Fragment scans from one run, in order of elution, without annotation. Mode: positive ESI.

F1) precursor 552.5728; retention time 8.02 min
552.568; 100 / 534.556; 41 / 268.299; 24 / 264.267; 8 / 284.295; 7 / 240.268; 6 / 286.318; 3 / 312.326; 2 / 496.264; 2 / 282.282; 2 / 258.282; 2 / 440.230; 2 / 123.115; 1 / 309.281; 1 / 535.571; 1 / 286.303; 1 / 496.305; 1 / 268.261; 1

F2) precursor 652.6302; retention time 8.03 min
652.625; 100 / 381.300; 95 / 617.542; 71 / 353.268; 43 / 635.551; 29 / 547.473; 29 / 634.617; 22 / 328.294; 19 / 575.503; 15 / 634.645; 14 / 409.328; 12 / 329.296; 11 / 314.275; 10 / 327.290; 10 / 643.524; 8 / 378.310; 8 / 355.291; 7 / 379.314; 7

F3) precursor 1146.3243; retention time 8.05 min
1146.324; 100 / 355.070; 16 / 1111.277; 14 / 429.087; 13 / 371.100; 13 / 445.119; 11 / 281.050; 5 / 503.105; 5 / 341.017; 4 / 519.134; 2 / 267.000; 2 / 221.084; 1 / 577.128; 1 / 297.082; 1 / 415.036; 1 / 1095.278; 1 / 223.060; 1 / 889.221; 1

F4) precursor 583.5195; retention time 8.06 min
565.520; 100 / 327.290; 33 / 313.274; 29 / 313.298; 9 / 311.253; 6 / 412.301; 5 / 566.536; 4

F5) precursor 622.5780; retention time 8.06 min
604.540; 100 / 340.294; 39 / 339.290; 24 / 586.581; 3 / 265.254; 2 / 263.256; 2 / 266.257; 2 / 236.237; 2 / 530.507; 2 / 262.253; 2 / 237.240; 2 / 603.529; 1

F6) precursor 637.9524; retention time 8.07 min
603.532; 100 / 339.289; 66 / 621.544; 13 / 265.252; 4 / 313.274; 3 / 365.306; 2 / 247.242; 2 / 601.609; 1 / 135.117; 1 / 338.211; 1

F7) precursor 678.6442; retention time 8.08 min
643.554; 100 / 661.566; 99 / 340.293; 50 / 378.308; 42 / 339.290; 32 / 379.312; 31 / 341.296; 30 / 381.300; 22 / 660.627; 18 / 377.302; 17 / 601.513; 16 / 59.064; 14 / 304.270; 14 / 379.284; 11 / 285.259; 11 / 303.265; 11 / 305.274; 9 / 286.259; 8

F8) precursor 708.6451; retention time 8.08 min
708.647; 100 / 88.113; 44 / 663.464; 8 / 663.439; 7 / 495.256; 6 / 88.076; 5 / 673.562; 5 / 551.339; 4 / 607.403; 4 / 603.566; 3 / 691.490; 3 / 551.311; 2 / 339.297; 2 / 184.071; 2 / 649.561; 2 / 648.561; 2 / 439.212; 1 / 335.183; 1

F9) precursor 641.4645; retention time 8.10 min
606.542; 100 / 341.295; 15 / 340.292; 13 / 605.538; 11 / 342.298; 8 / 604.535; 7 / 339.287; 5 / 624.551; 5 / 314.275; 1 / 315.280; 1

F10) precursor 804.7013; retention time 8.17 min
184.073; 100 / 185.077; 17 / 413.269; 8 / 414.270; 7 / 663.590; 6 / 745.504; 6 / 761.539; 6 / 745.535; 6 / 746.570; 5 / 685.480; 4 / 573.474; 4 / 802.102; 4 / 505.389; 4 / 746.686; 3 / 744.500; 3

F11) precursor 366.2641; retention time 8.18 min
88.113; 100 / 366.267; 19 / 279.095; 3 / 292.271; 2

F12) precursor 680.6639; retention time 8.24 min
663.454; 100 / 607.391; 34 / 551.329; 25 / 495.266; 20 / 439.203; 5 / 383.143; 1

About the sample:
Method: positive mode QTOF
Run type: pooled QC
Data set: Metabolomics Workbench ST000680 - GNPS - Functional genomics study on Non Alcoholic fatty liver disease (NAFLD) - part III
